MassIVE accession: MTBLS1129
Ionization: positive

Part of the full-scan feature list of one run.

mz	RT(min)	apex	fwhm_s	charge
371.100	7.88	3.3e3	3	1
622.444	7.88	2.6e3	52	-
167.986	7.89	4.2e3	64	-
369.297	7.89	2.0e3	4	-
100.510	7.89	5.4e3	29	-
218.151	7.89	3.3e3	5	-
190.107	7.89	2.9e3	58	-
559.382	7.89	2.5e3	69	-
648.454	7.89	2.0e3	3	-
754.538	7.90	3.4e3	20	-
142.988	7.91	6.8e3	27	-
145.954	7.91	4.5e3	28	-
406.263	7.92	6.9e3	81	-
271.158	7.92	2.3e3	3	-
666.466	7.92	2.1e3	6	-
143.959	7.93	1.0e4	35	-
560.417	7.93	4.4e3	20	1
740.554	7.93	3.0e3	4	-
414.269	7.93	2.7e3	5	-
895.574	7.93	2.3e3	17	-
744.558	7.93	6.2e3	26	-
236.070	7.93	4.7e3	9	-
271.151	7.93	2.5e3	4	-
648.465	7.93	2.3e3	23	-
433.270	7.94	1.2e4	15	-
166.108	7.94	5.7e3	3	-
766.538	7.94	4.2e3	7	-
473.368	7.94	2.9e3	3	-
769.555	7.94	2.1e3	3	-
328.320	7.94	3.5e3	3	-
111.020	7.95	5.7e3	28	-
495.245	7.95	5.2e3	16	1
727.568	7.95	4.9e3	21	-
604.434	7.95	3.1e3	3	-
860.618	7.95	3.1e3	7	-
798.539	7.95	3.0e3	22	-
604.444	7.95	3.6e3	4	-
229.139	7.96	7.0e3	28	-
774.541	7.96	4.5e3	15	-
836.616	7.96	3.1e3	17	-
